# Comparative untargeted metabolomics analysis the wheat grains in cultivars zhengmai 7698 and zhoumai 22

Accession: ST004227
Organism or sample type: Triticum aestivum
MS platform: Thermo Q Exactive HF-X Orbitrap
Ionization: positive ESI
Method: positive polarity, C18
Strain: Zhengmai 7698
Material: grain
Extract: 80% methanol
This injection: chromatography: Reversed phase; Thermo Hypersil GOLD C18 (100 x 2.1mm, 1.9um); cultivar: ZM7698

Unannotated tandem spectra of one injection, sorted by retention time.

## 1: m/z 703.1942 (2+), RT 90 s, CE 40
 mass/charge       Height
=========================
      97.029           17
     127.039           45
     145.050           30
     163.060           22
     174.969           22
     184.073           14
     186.970           42
     216.125          100
     224.193           12
     234.991           18
     277.001           63
     289.060           20
     300.949           19
     337.022           36
     370.083           26
     379.038           14
     397.044           30
     673.086           13

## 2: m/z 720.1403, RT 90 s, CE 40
 mass/charge       Height
=========================
     158.100           20
     186.969           40
     216.979           32
     275.992           56
     277.000           51
     300.958          100
     300.993           25
     337.025           47
     337.686           20
     346.427           25
     360.023           20
     379.031           26
     396.034           77
     515.864           22

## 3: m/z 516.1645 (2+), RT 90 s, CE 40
 mass/charge       Height
=========================
      85.029           69
      97.029           35
     127.039           56
     145.050           41
     155.019           39
     174.045           27
     183.050           29
     185.029           24
     245.050           96
     264.076           84
     264.577           21
     305.071           44
     345.102           39
     354.108          100
     354.609           22
     434.620           19
     435.134           41
     527.144           17

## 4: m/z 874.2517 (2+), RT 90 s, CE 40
 mass/charge       Height
=========================
     131.524            7
     184.014            7
     184.549            8
     213.769           29
     213.794          100
     300.949           23
     506.278            8
     881.180            8
    1463.302            7

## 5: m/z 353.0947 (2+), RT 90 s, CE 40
 mass/charge       Height
=========================
      57.034           12
      73.029           13
      85.029           23
      97.029           15
     127.039           16
     146.023           11
     158.997           13
     170.996           16
     182.034           36
     191.039           41
     201.007           14
     219.018           13
     245.051           11
     261.028           11
     263.060           29
     272.065          100
     272.567           21
     353.092           97

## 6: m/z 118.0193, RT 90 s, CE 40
 mass/charge       Height
=========================
      58.066           90
      59.074          100
      62.524           28
      62.527           51
      73.405           24
      77.423           21
      82.695           21
     100.200           24

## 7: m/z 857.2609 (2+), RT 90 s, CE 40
 mass/charge       Height
=========================
     155.367            7
     182.034           11
     200.047            6
     214.037          100
     265.019            7
     300.947           20
     353.092           21
     618.564            7
     669.656            6
     702.794            6
     817.161            6

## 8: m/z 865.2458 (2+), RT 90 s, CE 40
 mass/charge       Height
=========================
     123.847            9
     126.255            9
     127.039           10
     144.289            9
     145.049           11
     214.172           39
     214.198          100
     216.979           14
     237.338           10
     266.319            8
     277.002           10
     300.975           29
     332.418            9
     397.049            9
     466.986            9
     488.646           10
     500.512            8
     950.988            9

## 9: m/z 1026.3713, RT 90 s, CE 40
 mass/charge       Height
=========================
     290.126           20
     300.893           19
     300.956          100
     301.013           33
     325.112           22
     423.942           21
     519.945           20
     827.622           22

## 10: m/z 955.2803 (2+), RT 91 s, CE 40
 mass/charge       Height
=========================
     156.450           10
     186.031           11
     300.967          100
     329.635           10
     361.075           10
     603.539           10
     710.010           14
    1414.577           12

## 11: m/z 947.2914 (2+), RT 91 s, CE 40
 mass/charge       Height
=========================
     132.170           12
     148.279           13
     150.516           12
     155.802           12
     198.473           13
     217.638          100
     300.971           27
     434.407           13

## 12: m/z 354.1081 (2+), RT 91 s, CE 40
 mass/charge       Height
=========================
      57.034           23
      69.034           36
      73.029           32
      85.029          100
      97.029           40
     127.039           64
     143.019           32
     145.049           52
     155.018           26
     183.051           34
     191.039           23
     245.051           86
     263.060           34
     264.078           52
     272.065           38
     272.567           72
     273.084           63
     365.094           23

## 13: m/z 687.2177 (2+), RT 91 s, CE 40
 mass/charge       Height
=========================
     119.049           14
     123.044           19
     127.039           38
     136.075           67
     137.079           27
     145.050           25
     155.018           14
     163.060           16
     165.055           50
     182.081           74
     183.085           39
     191.039           19
     216.385          100
     300.957           28
     353.091           31
     353.594           53
     354.103           16
     434.616           15

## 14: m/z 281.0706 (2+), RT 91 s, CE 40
 mass/charge       Height
=========================
      69.034           39
      73.029           26
      85.029          100
      97.029           48
      98.976           19
     127.039           64
     145.050           35
     158.997           32
     170.997           19
     188.969           20
     191.039           75
     200.045           69
     236.991           30
     238.986           42
     272.067           19
     279.001           58
     281.071           25
     300.967           23

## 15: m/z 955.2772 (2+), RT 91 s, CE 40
 mass/charge       Height
=========================
     209.432            6
     213.462           15
     213.487          100
     300.966           30
     302.537            6
     330.146            5
     563.557            5
     630.371            7
    1716.228            8

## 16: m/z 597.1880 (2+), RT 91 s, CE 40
 mass/charge       Height
=========================
      85.029           31
      97.029           15
     127.039           33
     145.050           20
     155.019           11
     174.045           15
     183.050           13
     213.244           13
     213.283           12
     245.051           38
     264.077           32
     272.065           13
     305.073           10
     345.103          100
     345.605           19
     434.620           12
     515.646           24
     516.150           12

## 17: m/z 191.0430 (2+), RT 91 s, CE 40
 mass/charge       Height
=========================
      62.061           81
      73.029           18
      84.045           55
      85.029           18
      98.976           30
     110.013           17
     114.984           18
     119.018           18
     128.071           48
     130.050           21
     130.979           35
     146.023           16
     148.076          100
     158.997           17
     173.092           17
     174.076           61
     177.956           19
     214.069           17

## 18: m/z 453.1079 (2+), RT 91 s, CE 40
 mass/charge       Height
=========================
      69.034           34
      85.029          100
      97.029           30
     127.039           72
     145.050           63
     190.965           14
     238.986           16
     279.001           29
     280.002           27
     280.997           46
     281.049           13
     281.553           29
     282.050           40
     339.023           13
     340.023           15
     341.018           19
     400.044           17
     401.038           24

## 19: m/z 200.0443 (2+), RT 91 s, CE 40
 mass/charge       Height
=========================
      57.034           16
      73.029           19
      85.029           29
      97.029           20
      98.976           34
     110.976           29
     124.048           17
     128.986           16
     140.047           29
     141.050          100
     146.023           16
     156.074           31
     158.997           16
     164.107           42
     170.997           32
     182.118           20
     189.007           20
     191.039           16

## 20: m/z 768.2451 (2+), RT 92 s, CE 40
 mass/charge       Height
=========================
     121.499           22
     127.039           37
     145.050           28
     159.021           22
     221.513           55
     221.534           47
     245.050           54
     264.078           43
     300.913           25
     300.964          100
     305.068           25
     354.108           33
     370.903           25
     435.134           84
     435.634           29
     516.154           33
    1313.749           38

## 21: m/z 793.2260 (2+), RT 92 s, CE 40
 mass/charge       Height
=========================
     116.414           13
     119.022           13
     122.924           11
     127.859           12
     175.763           12
     183.742           11
     185.582           11
     300.969          100
     307.586           12
     709.675           21
     709.811           28
    1475.107           15

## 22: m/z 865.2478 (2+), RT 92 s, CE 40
 mass/charge       Height
=========================
     119.234           14
     126.484           14
     210.428           15
     218.000          100
     300.952           21
    1692.362           18
    1709.241           19

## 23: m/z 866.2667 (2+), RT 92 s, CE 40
 mass/charge       Height
=========================
     144.101            7
     198.801            6
     214.447          100
     242.362            7
     300.974           21
     524.152           10
    1095.607            7

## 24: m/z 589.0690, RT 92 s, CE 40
 mass/charge       Height
=========================
      98.976           16
     132.958           44
     170.996           26
     174.969           24
     186.969           34
     198.969           46
     201.008           21
     216.786           19
     216.980           21
     219.018           17
     234.990           34
     261.030           21
     277.001          100
     307.011           36
     321.050           17
     337.022           22
     397.044           19
     423.081           59

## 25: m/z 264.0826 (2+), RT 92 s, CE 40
 mass/charge       Height
=========================
      73.029            4
      81.045            5
      85.029            7
      97.029            5
     118.087           21
     119.090           17
     122.071          100
     127.039            7
     144.048           28
     146.093            6
     147.097            6
     155.019            6
     174.045            8
     183.050           10
     185.029            4
     245.051           12

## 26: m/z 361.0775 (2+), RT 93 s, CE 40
 mass/charge       Height
=========================
      69.034           15
      73.029            9
      85.029           47
      97.029           17
     127.039           33
     145.049           25
     146.023           10
     158.997           16
     170.996           10
     182.034           17
     191.039           37
     200.044           28
     201.007            9
     219.018           11
     261.029           15
     272.065           35
     277.000           11
     281.070          100

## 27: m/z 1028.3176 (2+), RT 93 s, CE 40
 mass/charge       Height
=========================
     156.090           26
     165.937           24
     218.484           51
     218.510          100
     279.882           23
     300.977           39
     524.153           32
    1265.427           27

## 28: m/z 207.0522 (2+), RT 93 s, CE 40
 mass/charge       Height
=========================
      85.029           27
      97.029           18
      98.976           35
     110.976           23
     119.049           32
     128.986           16
     146.023           19
     146.060           18
     147.044          100
     158.996           17
     161.060           42
     164.071           32
     170.997           31
     175.039           35
     179.070           17
     189.007           19
     189.055           40
     191.039           19

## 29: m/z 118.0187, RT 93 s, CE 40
 mass/charge       Height
=========================
      55.817           19
      58.066           62
      59.074          100
      62.437           46
      78.174           20
     108.287           21

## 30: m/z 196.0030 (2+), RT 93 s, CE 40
 mass/charge       Height
=========================
      55.935           33
      71.930           23
      72.938           21
      73.946            8
      89.940           19
      90.948           15
     105.935           91
     107.951           13
     117.935           11
     118.943            7
     123.946           33
     132.066           21
     135.945            8
     149.961          100
     150.092            8
     163.977           20
     167.971           47
     216.539           24

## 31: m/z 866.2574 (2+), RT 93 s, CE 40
 mass/charge       Height
=========================
     149.013           28
     219.919          100
     219.945           43
    1205.230           36

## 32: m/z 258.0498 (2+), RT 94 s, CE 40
 mass/charge       Height
=========================
      60.082            4
      86.097           11
     104.107          100
     125.000           20
     184.074           12

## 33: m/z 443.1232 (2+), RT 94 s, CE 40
 mass/charge       Height
=========================
      73.029            7
      85.029           10
     127.039            7
     146.023            8
     158.997            9
     170.997            9
     182.034           25
     191.039           35
     200.044           14
     219.018            7
     261.028            9
     272.065          100
     272.567           20
     277.001            7
     281.071           16
     362.097           37
     362.599            9
     443.123           14

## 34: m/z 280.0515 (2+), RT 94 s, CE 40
 mass/charge       Height
=========================
      61.029           17
      69.034           39
      73.029           19
      85.029          100
      97.029           41
     127.039           77
     132.958           22
     145.050           40
     174.969           25
     186.969           40
     190.019           14
     191.039           15
     198.969           35
     216.979           23
     234.990           44
     262.128           17
     277.001           85
     337.022           24

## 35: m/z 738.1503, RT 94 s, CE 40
 mass/charge       Height
=========================
      85.999           14
     186.969           19
     198.969           24
     209.078           15
     277.000           36
     300.968          100
     307.892           16
     396.038           20
     397.035           17
     556.889           18
     709.517           31
     709.647           22

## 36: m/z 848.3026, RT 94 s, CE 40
 mass/charge       Height
=========================
      85.029           23
     136.075           16
     138.894           12
     182.080           14
     214.759           55
     214.785          100
     300.952           34
     300.987           17
     325.111           19
     554.795           12

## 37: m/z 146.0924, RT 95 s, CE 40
 mass/charge       Height
=========================
      55.916           38
      62.436           72
     119.049          100

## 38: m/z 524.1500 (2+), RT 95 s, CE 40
 mass/charge       Height
=========================
      85.029           20
     127.039           17
     136.076           30
     165.055           29
     170.997           16
     182.034           44
     182.081           59
     191.039           58
     200.044           17
     219.017           13
     261.028           18
     272.065           71
     353.092           45
     362.097           40
     434.118           15
     443.123          100
     443.625           23
     524.150           35

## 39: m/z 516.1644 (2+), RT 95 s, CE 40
 mass/charge       Height
=========================
      85.029           71
      97.029           33
     127.039           61
     145.050           38
     155.019           29
     174.045           26
     183.050           21
     185.030           26
     216.697           18
     245.051          100
     255.071           17
     264.077           90
     264.577           16
     305.072           36
     345.103           70
     354.108           83
     354.610           24
     435.134           36

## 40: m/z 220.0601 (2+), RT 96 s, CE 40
 mass/charge       Height
=========================
      55.935           31
      58.066           39
      72.938           36
      85.029           50
      90.948           30
      98.976           48
     110.976           40
     146.023           38
     158.997           29
     160.061           30
     161.028           29
     170.996           43
     177.956           29
     182.033           33
     191.039           45
     191.972           67
     205.951           34
     213.536          100

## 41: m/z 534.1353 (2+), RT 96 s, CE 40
 mass/charge       Height
=========================
      85.029          100
      97.029           40
     127.039           84
     145.050           63
     163.060           37
     191.039           21
     238.986           20
     279.002           52
     280.001           42
     280.997           58
     281.075           21
     281.576           31
     341.017           21
     362.097           29
     362.599           72
     399.042           22
     400.042           27
     401.040           34

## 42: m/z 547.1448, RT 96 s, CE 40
 mass/charge       Height
=========================
     145.007           43
     146.825           19
     157.008           45
     171.024           21
     175.018           39
     187.018           39
     199.019           32
     205.029           34
     214.945           23
     247.039           54
     300.942           38
     300.987           32
     367.034           28
     367.080          100
     416.939           22

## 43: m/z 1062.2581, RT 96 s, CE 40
 mass/charge       Height
=========================
     208.091            5
     213.985            9
     214.007          100
     226.258            6
     232.198            6
     300.952           23
     396.034            9
     469.171            6

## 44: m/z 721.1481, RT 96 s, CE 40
 mass/charge       Height
=========================
     132.958           36
     174.970           50
     186.969           77
     198.970           36
     215.900           86
     215.927           84
     216.980           46
     234.989           30
     277.000          100
     282.316           17
     300.946           38
     307.011           21
     337.021           71
     379.032           44
     397.042           28
     397.375           18
     604.482           18

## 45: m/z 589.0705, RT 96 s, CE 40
 mass/charge       Height
=========================
      98.976           30
     110.975           26
     132.958           36
     170.996           42
     174.969           37
     186.969           39
     198.969           41
     201.006           28
     216.980           24
     219.018           27
     234.990           37
     261.028           54
     277.001           97
     307.011           30
     321.049           28
     337.022           27
     423.081          100
     543.122           28

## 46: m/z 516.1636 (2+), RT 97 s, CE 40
 mass/charge       Height
=========================
      85.029           65
      97.029           34
     127.039           59
     145.050           38
     155.019           30
     174.044           31
     183.050           29
     185.030           21
     217.531           23
     245.051          100
     264.077           80
     264.578           22
     305.071           38
     345.103           50
     354.108           80
     354.608           23
     434.621           16
     435.135           37

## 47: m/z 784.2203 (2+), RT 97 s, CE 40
 mass/charge       Height
=========================
     118.509            7
     125.000           14
     144.231            6
     184.074          100
     185.078           10
     256.912            8
     277.000           13
     300.948           40
     300.989           16
     328.381            7
     524.461            8
     710.014           20
    1063.974            7

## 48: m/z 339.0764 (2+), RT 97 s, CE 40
 mass/charge       Height
=========================
      85.029           13
     148.975           10
     149.946           10
     176.969           40
     182.033           24
     186.970           13
     188.969           48
     191.039           27
     215.271           40
     218.980           17
     236.991           14
     263.061           12
     272.065          100
     272.568           22
     279.001           55
     280.003           11
     300.948           11
     309.012           11

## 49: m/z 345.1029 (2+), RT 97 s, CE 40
 mass/charge       Height
=========================
      69.034           40
      73.029           23
      85.029           77
      97.029           48
     127.039           67
     145.050           30
     155.019           39
     166.050           40
     174.046           29
     183.051           36
     184.061           62
     185.031           21
     245.050           74
     255.071           44
     264.077          100
     264.578           27
     272.066           21
     300.972           73

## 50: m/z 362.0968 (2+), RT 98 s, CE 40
 mass/charge       Height
=========================
      69.034           15
      85.029           37
      97.029           14
     127.039           23
     145.049           14
     158.997           20
     170.997           13
     182.034           21
     182.997            9
     191.039           47
     200.044           34
     201.007           11
     219.018           17
     261.028           20
     272.065           40
     281.071          100
     281.573           20
     362.097           15

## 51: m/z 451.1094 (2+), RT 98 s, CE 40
 mass/charge       Height
=========================
      69.034           27
      85.029          100
      97.029           31
     127.039           77
     145.050           60
     174.969           25
     186.969           43
     198.969           27
     210.968           10
     216.979           20
     234.990           26
     271.046           10
     277.001           82
     279.001           12
     280.052           39
     307.011           17
     337.021           39
     397.043           47

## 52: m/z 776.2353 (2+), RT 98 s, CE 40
 mass/charge       Height
=========================
     147.547           19
     150.552           17
     153.826           17
     159.387           18
     169.787           18
     184.074           26
     191.039           21
     195.260           20
     272.066           22
     300.969          100
     323.171           16
     423.485           17
     443.124           34
     524.148           43
     710.137           37

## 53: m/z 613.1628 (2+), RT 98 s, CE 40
 mass/charge       Height
=========================
      85.029           32
      97.029           11
     127.039           22
     145.049           20
     163.061           14
     174.969           11
     177.034           12
     186.970           11
     214.711          100
     231.044           18
     272.065           14
     277.001           34
     300.963           30
     325.114           12
     337.021           17
     355.076           22
     397.046           13
     443.124           19

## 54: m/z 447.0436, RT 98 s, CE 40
 mass/charge       Height
=========================
     136.061            8
     162.970            9
     174.970            9
     178.965           14
     190.965           15
     202.966           17
     214.081           22
     214.121           30
     214.159            9
     214.221            7
     220.976           21
     238.985           31
     280.997          100
     292.996            9
     300.953            9
     311.008           18
     341.018            8
     401.042           25

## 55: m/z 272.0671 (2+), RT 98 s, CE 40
 mass/charge       Height
=========================
      57.034           15
      73.029           17
      85.029           16
      97.029           17
      98.976           22
     146.023           16
     158.997           20
     170.997           19
     182.034           56
     191.039          100
     191.541           13
     200.044           36
     201.007           14
     213.548           14
     219.018           19
     261.028           14
     263.060           21
     272.065           99

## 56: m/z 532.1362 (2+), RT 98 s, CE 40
 mass/charge       Height
=========================
      85.029           84
      97.029           28
     127.039           72
     145.050           62
     163.060           29
     174.969           22
     186.969           45
     198.969           29
     216.980           24
     234.990           26
     277.000          100
     278.004           18
     279.002           18
     280.052           19
     307.011           26
     337.022           41
     397.043           50
     559.095           15

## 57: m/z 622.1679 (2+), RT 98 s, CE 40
 mass/charge       Height
=========================
      97.029           21
     118.087           58
     127.039           51
     145.050           34
     162.189           16
     163.061           29
     205.996           18
     218.935          100
     277.003           28
     325.114           22
    1027.445           19

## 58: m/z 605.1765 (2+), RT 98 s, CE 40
 mass/charge       Height
=========================
      85.029            7
      97.029            4
     158.996            6
     161.028            4
     170.997            6
     182.033           21
     182.997            4
     191.039           19
     200.044            5
     201.007            6
     261.029            6
     263.060            8
     272.066           19
     300.976            9
     353.092          100
     353.593           21

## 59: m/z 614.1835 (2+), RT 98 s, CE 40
 mass/charge       Height
=========================
      85.029           43
     127.039           37
     145.049           22
     163.060           17
     170.996           15
     182.033           25
     191.039           57
     200.045           15
     272.065          100
     272.567           22
     279.002           14
     281.070           13
     300.943           53
     300.986           41
     362.098           73
     443.123           71
     443.625           27
     709.141           25

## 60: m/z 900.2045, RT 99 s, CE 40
 mass/charge       Height
=========================
      62.354           47
      83.818           28
      97.232           26
     119.433           26
     164.699           29
     219.708           53
     219.734          100
     300.952           45
     325.802           29
     397.263           35

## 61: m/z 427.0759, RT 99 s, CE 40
 mass/charge       Height
=========================
      98.976           66
     110.976           34
     128.986           19
     136.062           23
     158.997           29
     170.997           43
     182.997           34
     189.008           21
     201.007           62
     214.924           23
     219.018           37
     243.018           30
     261.028          100
     279.039           30
     291.040           17
     321.049           48
     351.062           17
     427.076           58

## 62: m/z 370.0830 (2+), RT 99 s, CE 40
 mass/charge       Height
=========================
      69.034           27
      85.029          100
      91.039           12
      97.029           27
     127.039           64
     145.049           58
     174.969           26
     186.969           28
     198.969           25
     216.980           21
     234.990           31
     277.001           76
     279.001           12
     295.011           13
     300.954           15
     307.011           21
     337.021           18
     397.043           40

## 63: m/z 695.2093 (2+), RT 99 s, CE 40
 mass/charge       Height
=========================
     119.139           12
     153.124           13
     189.674           14
     203.851           14
     214.857           71
     214.884          100
     228.104           13
     279.000           16
     300.958           57
     443.123           21

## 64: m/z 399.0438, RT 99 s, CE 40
 mass/charge       Height
=========================
     132.958            9
     134.959           12
     146.959            9
     160.975           11
     172.975            9
     176.969           19
     188.969           30
     200.970           13
     216.252           13
     218.979           19
     228.058           11
     236.990           29
     279.001          100
     280.001           18
     291.002            9
     300.955           11
     309.013           18
     339.022           12

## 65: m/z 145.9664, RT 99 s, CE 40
 mass/charge       Height
=========================
      72.938           82
     101.088          100
     105.061           80
     119.049           93

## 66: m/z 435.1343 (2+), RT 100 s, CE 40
 mass/charge       Height
=========================
      69.034           16
      73.029           13
      85.029           50
      97.029           22
     127.039           38
     145.050           21
     155.019           22
     174.045           14
     183.050           17
     185.029           12
     216.951           24
     245.051           56
     264.077          100
     264.578           30
     265.076           10
     273.082           28
     305.072           17
     354.110           15

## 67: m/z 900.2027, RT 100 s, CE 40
 mass/charge       Height
=========================
      72.063           41
     188.969           49
     200.802           48
     228.089           49
     300.956          100
     509.905           49

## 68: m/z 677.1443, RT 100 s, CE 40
 mass/charge       Height
=========================
      98.976           44
     110.975           25
     130.961           22
     131.877           22
     170.996           48
     182.998           40
     201.007           47
     206.760           22
     219.018           35
     237.033           27
     261.029           76
     279.037           28
     300.947           34
     300.979           39
     326.134           23
     381.071           24
     423.080          100
     613.483           28

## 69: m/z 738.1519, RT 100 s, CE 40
 mass/charge       Height
=========================
     203.123           20
     241.912           22
     300.971          100
     497.896           22
     589.034           20
     710.686           25

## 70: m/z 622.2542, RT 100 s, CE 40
 mass/charge       Height
=========================
      72.081           81
      85.029           80
     118.086           63
     127.039           56
     145.050           89
     163.061           52
     196.858           33
     218.826           27
     277.002           36
     300.962          100

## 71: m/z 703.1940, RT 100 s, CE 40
 mass/charge       Height
=========================
      58.966           11
     178.212           11
     216.802          100
     300.948           26
     300.982           21

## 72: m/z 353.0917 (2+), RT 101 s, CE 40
 mass/charge       Height
=========================
      57.034           11
      73.029           14
      85.029           16
      97.029           13
     127.039           13
     158.997           11
     170.997           15
     182.034           33
     182.997            9
     191.039           36
     200.044           12
     201.007           14
     219.018           15
     261.028           12
     263.060           31
     272.065          100
     272.566           15
     353.091           93

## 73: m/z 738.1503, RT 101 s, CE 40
 mass/charge       Height
=========================
     138.931           21
     217.963          100
     217.989           64
     300.964           36
     302.985           25
     340.328           23
     584.115           25
     611.131           22

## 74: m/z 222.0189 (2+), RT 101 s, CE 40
 mass/charge       Height
=========================
      55.935           14
      58.066          100
      59.069           28
      72.938           13
      90.948           16
     104.107           26
     105.110           13
     105.935           12
     144.958           12
     149.961           15
     161.961           18
     175.977           13
     176.129           12
     179.972           13
     189.956           15
     203.936           11
     204.087           16
     207.966           18
